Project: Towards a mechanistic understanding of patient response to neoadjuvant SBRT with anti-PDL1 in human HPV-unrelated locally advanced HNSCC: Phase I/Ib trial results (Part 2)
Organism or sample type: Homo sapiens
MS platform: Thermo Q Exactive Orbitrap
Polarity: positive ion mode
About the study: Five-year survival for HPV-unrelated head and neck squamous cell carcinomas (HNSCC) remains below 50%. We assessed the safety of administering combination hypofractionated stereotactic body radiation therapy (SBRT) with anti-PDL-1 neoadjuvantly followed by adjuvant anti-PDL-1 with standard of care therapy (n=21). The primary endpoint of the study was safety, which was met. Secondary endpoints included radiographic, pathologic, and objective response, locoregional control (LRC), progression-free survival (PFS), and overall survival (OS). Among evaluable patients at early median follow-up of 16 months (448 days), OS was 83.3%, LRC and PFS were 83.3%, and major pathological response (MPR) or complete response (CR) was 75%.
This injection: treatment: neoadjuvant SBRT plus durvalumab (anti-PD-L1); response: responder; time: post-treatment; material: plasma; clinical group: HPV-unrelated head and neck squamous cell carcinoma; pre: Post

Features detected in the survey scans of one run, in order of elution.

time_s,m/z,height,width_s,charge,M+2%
186,139.915,9.5e3,3,-,-
186,96.922,8.4e3,8,-,-
186,90.507,3.9e3,6,-,-
186,112.896,3.9e3,3,-,-
186,256.263,3.6e3,3,-,-
186,151.123,3.1e3,3,-,-
186,125.084,3.0e3,10,-,-
186,129.102,1.9e3,11,-,-
186,98.984,1.9e3,11,-,-
186,137.107,1.8e3,3,-,-
186,153.044,1.8e3,5,-,-
186,116.071,1.6e3,9,-,-
186,179.093,2.3e4,3,-,-
186,135.066,5.7e3,3,-,-
186,150.103,2.8e3,3,-,-
186,112.021,2.6e3,7,-,-
186,103.075,1.7e3,16,-,-
187,395.220,3.5e3,3,-,-
187,121.023,2.0e3,7,-,-
187,326.378,2.2e3,14,-,-
187,252.174,1.8e3,16,-,-
188,105.953,5.5e4,8,-,-
188,148.987,1.6e3,3,-,-
189,81.045,1.4e5,2,-,-
189,113.071,9.0e4,4,-,-
189,163.098,3.5e4,6,-,-
189,95.060,2.8e4,5,-,-
189,98.071,2.1e4,4,-,-
189,71.060,1.9e4,3,-,-
189,84.057,1.1e4,6,-,-
189,796.524,8.4e3,7,1,-
189,135.084,5.1e3,7,-,-
189,282.168,3.2e3,19,-,-
189,148.112,3.1e3,8,-,-
189,107.070,2.7e3,17,-,-
189,753.558,2.6e3,12,-,-
189,522.597,2.3e3,5,-,-
189,230.140,1.8e3,6,-,-
189,767.573,1.8e3,4,-,-
189,198.017,1.6e3,4,-,-
189,70.065,1.4e3,4,-,-
189,99.055,4.5e4,3,-,-
189,380.209,6.0e3,3,-,-
189,100.039,5.3e3,3,-,-
189,103.095,3.4e3,12,-,-
189,139.087,2.2e3,10,-,-
189,180.096,2.0e3,5,-,-
189,167.101,1.7e3,5,-,-
189,212.164,1.3e3,4,-,-
190,225.196,4.3e3,31,-,-
190,226.035,3.1e3,6,-,-
190,130.050,3.0e3,14,-,-
190,212.201,2.6e3,6,-,-
190,299.110,2.6e3,6,-,-
190,193.108,2.3e3,5,-,-
190,799.543,2.3e3,6,-,-
190,79.021,2.2e3,10,-,-
190,340.348,2.2e3,7,-,-
190,137.107,1.8e3,3,-,-
190,229.199,1.8e3,3,-,-
190,93.057,1.8e3,8,-,-
190,137.025,1.8e3,8,-,-
190,438.378,1.5e3,3,-,-
190,257.168,1.5e3,6,-,-
191,140.082,8.1e4,4,-,-
191,122.071,3.0e4,4,-,-
191,179.093,2.8e4,4,-,-
191,136.087,2.6e4,3,-,-
191,161.082,2.2e4,3,-,-
191,138.066,1.5e4,6,-,-
191,152.082,1.1e4,3,-,-
191,175.098,1.0e4,3,-,-
191,148.087,9.0e3,7,-,-
191,147.066,7.7e3,2,-,-
191,135.079,7.6e3,6,-,-
191,149.082,7.6e3,2,-,-
191,134.071,7.4e3,3,-,-
191,135.067,6.7e3,3,-,-
191,218.103,6.3e3,3,-,-
191,160.074,5.7e3,6,-,-
191,202.109,5.5e3,2,-,-
191,200.093,4.7e3,11,-,-
191,177.077,4.7e3,6,-,-
191,188.093,4.4e3,3,-,-
191,130.533,4.3e3,4,-,-
191,150.103,3.8e3,3,-,-
191,150.066,3.6e3,3,-,-
191,177.113,2.1e3,4,-,-
191,104.107,1.5e4,4,-,-
191,90.507,3.5e3,6,-,-
191,172.152,2.9e3,6,-,-
191,240.232,2.7e3,17,-,-
191,116.082,2.6e3,13,-,-
191,151.123,2.5e3,12,-,-
192,86.096,1.5e4,12,-,-
192,78.031,1.4e3,5,-,-
192,521.343,4.3e4,13,-,-
192,752.556,3.0e3,20,-,-
192,797.622,2.6e3,6,-,-
192,771.573,1.6e3,3,-,-
193,548.359,3.1e3,16,-,-
193,797.588,3.0e3,22,-,-
194,171.943,2.0e3,15,-,-
194,81.045,1.5e5,4,-,-
194,99.055,5.2e4,3,-,-
194,100.063,3.2e4,3,-,-
194,98.071,3.1e4,3,-,-
194,136.087,2.2e4,4,-,-
194,71.060,2.0e4,4,-,-
194,124.051,1.7e4,5,-,-
194,110.071,1.2e4,4,-,-
194,120.056,1.2e4,4,-,-
194,108.056,1.1e4,4,-,-
194,72.044,1.0e4,3,-,-
194,137.082,9.4e3,10,-,-
194,100.039,9.4e3,3,-,-
194,96.056,8.3e3,3,-,-
194,109.076,6.4e3,3,-,-
194,165.077,5.9e3,5,-,-
194,177.077,4.7e3,4,-,-
194,121.063,4.5e3,10,-,-
194,131.082,4.4e3,12,-,-
194,218.103,3.7e3,4,-,-
194,193.108,3.3e3,3,-,-
194,786.657,2.7e3,5,-,-
194,96.064,2.3e3,8,-,-
194,602.277,2.3e3,7,-,-
194,85.067,2.2e3,5,-,-
194,746.568,1.6e3,9,-,-
195,723.541,5.8e3,14,-,-
195,797.084,2.5e3,5,-,-
195,135.067,6.0e3,2,-,-
195,134.071,5.8e3,5,-,-
195,174.090,3.3e3,5,-,-
195,191.093,3.1e3,7,-,-
195,148.987,1.3e3,5,-,-
196,520.339,1.6e5,14,-,-
196,84.057,1.1e4,4,-,-
196,522.345,9.4e3,11,-,-
196,96.922,9.4e3,16,-,-
196,79.990,8.1e3,3,-,-
196,140.904,7.3e3,11,-,-
196,172.956,5.0e3,15,-,-
196,558.295,4.5e3,10,-,-
196,216.923,3.8e3,13,-,-
196,753.588,3.4e3,11,-,-
196,140.068,3.4e3,11,-,-
196,862.509,3.3e3,11,-,-
196,814.623,3.0e3,11,-,-
196,867.543,2.9e3,4,-,-
196,796.076,2.9e3,19,-,-
196,90.091,2.9e3,8,-,-
196,125.084,2.8e3,26,-,-
196,298.347,2.6e3,6,-,-
196,226.035,2.6e3,20,-,-
196,137.107,2.5e3,14,-,-
196,231.251,2.4e3,9,-,-
196,261.130,2.4e3,6,-,-
196,431.351,2.2e3,5,-,-
196,570.355,2.1e3,11,-,-
196,783.515,1.8e3,4,-,-
196,198.185,1.7e3,8,-,-
196,399.308,1.7e3,6,-,-
196,214.253,1.6e3,4,-,-
196,799.668,1.5e3,4,-,-
196,185.988,1.3e3,5,-,-
196,542.321,5.6e4,12,1,-
196,546.352,4.1e4,17,1,-
196,600.280,5.6e3,11,-,-
196,785.651,5.1e3,11,-,-
196,604.311,4.7e3,11,-,-
196,769.593,4.7e3,6,-,-
196,779.540,4.5e3,2,-,-
196,754.535,3.8e3,19,-,-
196,103.050,3.8e3,49,-,-
196,198.862,3.6e3,9,-,-
196,112.519,2.6e3,15,-,-
196,133.530,2.6e3,5,-,-
196,815.692,1.8e3,4,-,-
196,724.544,1.8e3,4,-,-
196,213.142,1.7e3,4,-,-
197,525.374,3.0e4,24,-,-
197,701.559,1.5e4,15,1,-
197,725.556,1.3e4,15,1,15
197,216.981,6.0e3,13,-,-
197,828.551,5.1e3,12,1,-
197,705.582,4.8e3,15,-,-
197,770.565,4.7e3,9,-,-
197,812.672,3.7e3,16,-,-
197,835.665,3.2e3,13,-,-
197,759.633,3.1e3,14,-,-
197,807.068,2.8e3,8,-,-
197,838.629,2.7e3,4,-,-
197,178.991,2.6e3,9,-,-
197,816.587,2.3e3,5,-,-
197,823.541,1.6e3,3,-,-
197,125.000,1.6e3,5,-,-
197,151.086,1.5e3,3,-,-
197,730.537,4.9e3,8,-,-
197,784.076,4.5e3,3,-,-
197,743.576,3.1e3,15,-,-
197,106.001,3.0e3,12,-,-
197,809.649,2.8e3,11,-,-
197,482.324,2.5e3,9,-,-
197,825.559,1.8e3,4,-,-
197,196.017,1.5e3,4,-,-
198,106.951,3.3e3,8,-,-
198,152.118,1.3e3,6,-,-
198,562.327,2.6e3,25,-,-
198,91.006,1.6e3,10,-,-
198,820.074,1.6e3,5,-,-
198,108.068,1.3e3,4,-,-
198,355.281,1.1e3,5,-,-
199,98.071,1.5e4,4,-,-
199,72.044,6.1e3,5,-,-
199,85.076,5.1e3,7,-,-
199,76.039,5.0e3,4,-,-
199,114.074,4.1e3,5,-,-
199,118.050,3.1e3,10,-,-
199,224.011,2.6e3,14,-,-
199,89.507,2.4e3,9,-,-
199,112.087,1.9e3,5,-,-
199,195.993,1.8e3,12,-,-
199,82.945,4.3e4,16,-,-
199,104.107,1.4e4,4,-,-
199,830.566,1.0e4,13,-,-
199,182.985,9.0e3,21,-,-
199,107.967,7.6e3,8,-,-
199,840.525,6.9e3,9,-,-
199,778.535,6.7e3,17,-,-
199,231.928,5.6e3,10,-,-
199,148.993,5.5e3,13,-,-
199,179.933,5.4e3,15,-,-
199,744.588,4.8e3,7,-,-
199,219.976,4.3e3,4,-,-
199,163.001,4.1e3,14,-,-
199,757.622,4.1e3,5,-,-
199,782.060,3.6e3,10,-,-
199,856.580,3.6e3,7,-,-
199,196.865,3.4e3,8,-,-
199,226.951,3.4e3,13,-,-
199,138.102,3.3e3,35,-,-
199,190.902,2.9e3,10,-,-
199,131.962,2.8e3,31,-,-
199,781.053,2.8e3,6,-,-
199,601.283,2.6e3,10,-,-
199,135.117,2.4e3,17,-,-
199,228.232,2.3e3,23,-,-
199,774.599,2.1e3,9,-,-
199,544.325,2.0e3,7,-,-
199,165.925,2.0e3,5,-,-
199,125.107,1.9e3,8,-,-
199,172.103,1.9e3,8,-,-
199,178.159,1.4e3,6,-,-
200,124.087,3.2e5,46,-,-
200,80.948,1.5e5,16,-,-
200,81.045,1.2e5,4,-,-
200,140.082,8.2e4,4,-,-
200,84.064,7.5e4,12,-,-
200,121.974,4.6e4,16,-,-
200,100.063,4.2e4,5,-,-
200,239.118,3.8e4,46,-,-
200,99.055,3.4e4,4,-,-
200,90.977,3.2e4,18,-,-
200,110.020,2.3e4,33,-,-
200,102.074,2.2e4,54,-,-
200,71.060,1.8e4,4,-,-
200,132.003,1.6e4,18,-,-
200,138.906,1.1e4,9,-,-
200,838.510,9.1e3,6,-,-
200,768.552,8.7e3,4,-,-
200,429.372,8.6e3,4,1,-
200,154.990,8.0e3,18,-,-
200,68.050,7.9e3,8,-,-
200,203.933,7.0e3,14,-,-
200,158.964,6.4e3,11,-,-
200,213.983,6.2e3,11,-,-
200,866.539,5.3e3,12,-,-
200,111.522,5.2e3,5,-,-
200,159.077,4.1e3,2,-,-
200,137.096,2.7e3,22,-,-
200,197.103,2.6e3,17,-,-
200,767.540,2.0e3,11,-,-
200,221.870,1.7e3,7,-,-
200,79.021,1.4e3,5,-,-
200,174.957,7.5e3,9,-,-
200,132.035,5.0e3,10,-,-
200,740.521,4.6e3,10,1,-
200,90.507,4.3e3,14,-,-
200,148.935,4.3e3,12,-,-
200,790.535,3.7e3,13,-,-
200,254.248,3.2e3,21,-,-
200,807.634,3.1e3,8,-,-
200,164.998,3.0e3,5,-,-
200,129.958,2.9e3,16,-,-
200,864.522,2.9e3,7,-,-
200,132.102,2.9e3,15,-,-
200,751.572,2.7e3,12,-,-
200,865.525,2.6e3,7,-,-
200,252.174,2.5e3,4,-,-
200,771.069,2.4e3,6,-,-
200,206.894,2.4e3,11,-,-
200,508.375,2.1e3,15,-,-
200,788.671,2.1e3,7,-,-
200,135.003,2.0e3,3,-,-
200,482.360,1.4e3,4,-,-
201,109.022,2.6e3,15,-,-
202,366.373,2.5e4,5,1,-
202,769.557,6.8e3,11,-,-
202,839.513,5.3e3,5,-,-
202,236.998,5.1e3,13,-,-
202,104.959,4.6e3,5,-,-
202,794.061,3.7e3,6,-,-
202,155.154,2.9e3,11,-,-
202,868.539,2.7e3,5,-,-
202,187.071,2.4e3,4,-,-
202,274.274,2.2e3,6,-,-
202,758.221,2.1e3,8,-,-
202,144.932,2.1e3,6,-,-
202,836.668,2.0e3,5,-,-
202,174.953,1.9e3,9,-,-
202,115.095,1.7e3,8,-,-
202,360.243,1.3e3,3,-,-
202,179.093,2.4e4,2,-,-
202,162.907,5.5e3,11,-,-
202,218.978,2.5e3,12,-,-
202,230.140,1.8e3,10,-,-
203,81.045,1.5e5,2,-,-
203,140.082,9.3e4,2,-,-
203,99.055,5.1e4,2,-,-
203,163.098,2.6e4,5,-,-
203,98.071,2.5e4,2,-,-
203,71.060,1.5e4,3,-,-
203,120.056,8.8e3,2,-,-
203,100.039,6.6e3,6,-,-
203,181.930,2.9e3,15,-,-
203,746.604,1.9e3,6,-,-
203,284.294,5.0e3,2,-,-
203,254.190,1.5e3,4,-,-
203,147.076,1.4e3,6,-,-
204,299.110,2.1e3,4,-,-
204,112.519,1.9e3,9,-,-
204,355.281,1.6e3,7,-,-
204,138.995,3.1e3,19,-,-
204,158.986,2.5e3,10,-,-
204,175.954,2.4e3,15,-,-
204,256.263,1.9e3,5,-,-
204,98.512,1.5e3,7,-,-
205,310.310,3.9e4,3,1,-
205,205.017,3.3e3,5,-,-
205,81.045,1.0e5,3,-,-
205,99.055,3.3e4,3,-,-
205,98.071,1.5e4,3,-,-
205,112.021,2.1e3,6,-,-
205,91.505,2.1e3,3,-,-
205,97.040,1.7e3,4,-,-
206,79.990,7.1e3,3,-,-
206,123.941,3.7e3,6,-,-
206,132.035,3.2e3,4,-,-
206,145.985,3.0e5,24,-,-
206,140.082,8.9e4,3,-,-
206,102.091,5.6e4,42,-,-
206,118.086,5.1e4,47,-,-
206,163.098,3.3e4,4,-,-
206,179.093,2.9e4,2,1,-
206,100.076,2.4e4,47,-,-
206,125.090,2.2e4,47,-,-
206,114.091,2.0e4,26,-,-
206,136.087,1.5e4,4,-,-
206,149.082,8.7e3,2,-,-
206,120.055,8.6e3,3,-,-
206,122.924,6.6e3,3,-,-
206,134.071,6.3e3,3,-,-
206,154.097,5.6e3,3,-,-
206,200.070,5.5e3,9,-,-
206,112.896,5.1e3,6,-,-
206,121.063,4.9e3,3,-,-
206,90.072,4.7e3,3,-,-
206,127.086,4.7e3,7,-,-
206,132.055,4.2e3,5,-,-
206,184.133,2.8e3,13,-,-
206,171.943,2.7e3,12,-,-
206,214.180,2.7e3,7,-,-
206,468.420,2.5e3,14,-,-
206,116.082,2.1e3,5,-,-
206,90.091,2.0e3,14,-,-
206,79.021,1.9e3,16,-,-
206,198.185,1.8e3,3,-,-
206,172.103,1.7e3,15,-,-
206,139.050,1.7e3,5,-,-
207,213.146,1.1e4,32,-,-
207,135.067,4.2e3,4,-,-
207,369.428,2.1e3,4,-,-
207,239.149,2.0e3,6,-,-
207,116.071,1.8e3,8,-,-
207,254.190,1.6e3,5,-,-
207,103.955,2.2e5,19,1,40
207,123.964,8.0e3,29,-,-
207,226.180,6.5e3,12,-,-
207,143.118,4.7e3,4,-,-
